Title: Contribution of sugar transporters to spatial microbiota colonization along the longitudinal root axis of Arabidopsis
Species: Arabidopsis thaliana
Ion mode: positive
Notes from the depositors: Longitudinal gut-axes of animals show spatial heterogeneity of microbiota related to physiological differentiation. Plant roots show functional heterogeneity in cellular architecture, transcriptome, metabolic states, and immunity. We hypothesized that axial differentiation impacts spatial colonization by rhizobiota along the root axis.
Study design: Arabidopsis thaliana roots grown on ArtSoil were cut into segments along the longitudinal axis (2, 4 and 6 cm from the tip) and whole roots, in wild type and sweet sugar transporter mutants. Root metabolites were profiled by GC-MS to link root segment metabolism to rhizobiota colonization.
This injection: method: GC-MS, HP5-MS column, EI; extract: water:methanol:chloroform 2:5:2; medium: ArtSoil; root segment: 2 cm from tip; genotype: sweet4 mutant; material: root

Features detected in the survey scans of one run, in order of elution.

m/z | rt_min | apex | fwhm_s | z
172.1 | 11.11 | 3.3e3 | 2 | -
137.1 | 11.11 | 3.3e3 | 2 | -
67.0 | 11.11 | 3.0e3 | 3 | -
81.1 | 11.11 | 2.8e3 | 2 | -
171.1 | 11.11 | 2.4e3 | 2 | -
199.1 | 11.11 | 2.2e3 | 2 | -
227.1 | 11.11 | 2.1e3 | 2 | -
89.0 | 11.11 | 2.1e3 | 3 | -
138.1 | 11.11 | 1.8e3 | 1 | -
208.0 | 11.12 | 2.4e3 | 2 | -
228.1 | 11.12 | 1.8e3 | 2 | -
191.1 | 11.13 | 1.0e4 | 2 | 1
244.1 | 11.13 | 1.7e3 | 2 | -
174.1 | 11.15 | 5.3e3 | 2 | -
142.1 | 11.15 | 2.3e3 | 4 | -
175.0 | 11.15 | 1.6e3 | 2 | -
267.0 | 11.15 | 2.3e3 | 2 | -
268.0 | 11.15 | 1.4e3 | 2 | -
349.1 | 11.16 | 2.7e3 | 2 | 1
369.1 | 11.16 | 2.6e3 | 2 | 1
189.0 | 11.17 | 1.4e3 | 2 | -
217.1 | 11.17 | 3.8e3 | 2 | -
205.0 | 11.17 | 2.0e3 | 2 | -
221.0 | 11.18 | 2.4e3 | 2 | -
114.1 | 11.20 | 2.6e3 | 2 | -
317.1 | 11.23 | 2.6e3 | 2 | -
128.0 | 11.23 | 6.5e3 | 2 | -
348.1 | 11.23 | 2.5e3 | 1 | -
223.0 | 11.23 | 1.4e3 | 2 | -
208.0 | 11.24 | 1.9e3 | 2 | -
116.0 | 11.24 | 3.1e3 | 3 | -
293.1 | 11.24 | 2.6e3 | 2 | -
189.1 | 11.24 | 8.4e3 | 2 | -
70.0 | 11.24 | 6.8e3 | 2 | -
142.1 | 11.24 | 6.7e3 | 2 | -
103.0 | 11.24 | 5.9e3 | 4 | -
115.0 | 11.24 | 4.8e3 | 3 | -
160.0 | 11.24 | 3.7e3 | 2 | -
205.1 | 11.24 | 3.6e3 | 2 | -
143.0 | 11.24 | 3.2e3 | 3 | -
191.0 | 11.24 | 3.0e3 | 2 | -
99.0 | 11.24 | 2.7e3 | 4 | -
246.0 | 11.24 | 1.8e3 | 1 | -
173.0 | 11.24 | 1.8e3 | 2 | -
164.1 | 11.24 | 1.5e3 | 2 | -
216.1 | 11.25 | 1.2e4 | 1 | -
334.1 | 11.25 | 7.6e3 | 2 | 1
292.1 | 11.25 | 7.5e3 | 2 | -
163.1 | 11.25 | 6.4e3 | 2 | -
132.0 | 11.25 | 5.5e3 | 2 | -
190.1 | 11.25 | 5.3e3 | 2 | -
172.0 | 11.25 | 5.0e3 | 2 | -
349.1 | 11.25 | 4.5e3 | 2 | 1
245.0 | 11.25 | 4.4e3 | 2 | -
244.1 | 11.25 | 3.7e3 | 2 | -
221.1 | 11.25 | 3.3e3 | 2 | -
146.1 | 11.25 | 3.2e3 | 1 | -
135.0 | 11.25 | 2.8e3 | 3 | -
98.0 | 11.25 | 2.5e3 | 3 | -
262.1 | 11.25 | 1.6e3 | 2 | -
294.0 | 11.25 | 1.6e3 | 2 | -
215.0 | 11.25 | 1.4e3 | 3 | -
144.0 | 11.25 | 2.3e3 | 2 | -
145.0 | 11.26 | 1.4e3 | 4 | -
72.1 | 11.26 | 9.4e3 | 3 | -
214.1 | 11.26 | 4.4e3 | 2 | -
129.0 | 11.26 | 3.6e3 | 4 | -
85.0 | 11.26 | 3.3e3 | 3 | -
112.0 | 11.26 | 3.2e3 | 2 | -
68.0 | 11.26 | 1.5e3 | 3 | -
121.5 | 11.27 | 1.1e4 | 2 | -
140.0 | 11.27 | 7.4e3 | 2 | -
154.1 | 11.27 | 5.1e3 | 2 | -
86.0 | 11.27 | 3.9e3 | 3 | -
228.1 | 11.27 | 3.6e3 | 2 | -
93.4 | 11.27 | 3.1e3 | 2 | -
67.0 | 11.27 | 3.1e3 | 3 | -
273.1 | 11.27 | 3.1e3 | 2 | -
141.0 | 11.27 | 2.7e3 | 2 | -
83.0 | 11.27 | 2.5e3 | 3 | -
229.1 | 11.27 | 1.6e3 | 2 | -
93.7 | 11.27 | 2.7e3 | 2 | -
113.0 | 11.27 | 2.4e3 | 3 | -
107.7 | 11.27 | 2.4e3 | 2 | -
274.0 | 11.27 | 1.4e3 | 2 | -
82.0 | 11.27 | 2.4e3 | 2 | -
97.0 | 11.27 | 2.2e3 | 4 | -
61.0 | 11.28 | 6.7e3 | 2 | -
96.1 | 11.28 | 6.4e3 | 2 | -
283.1 | 11.28 | 2.1e3 | 1 | -
124.0 | 11.28 | 1.7e3 | 2 | -
171.0 | 11.28 | 3.0e3 | 2 | -
237.0 | 11.28 | 2.2e3 | 2 | -
186.0 | 11.28 | 3.5e3 | 2 | -
276.1 | 11.28 | 3.2e3 | 1 | 1
170.0 | 11.28 | 1.9e3 | 4 | -
254.0 | 11.28 | 1.8e3 | 2 | -
224.0 | 11.29 | 1.8e3 | 1 | -
297.1 | 11.29 | 2.2e3 | 2 | 1
198.0 | 11.29 | 2.0e3 | 2 | -
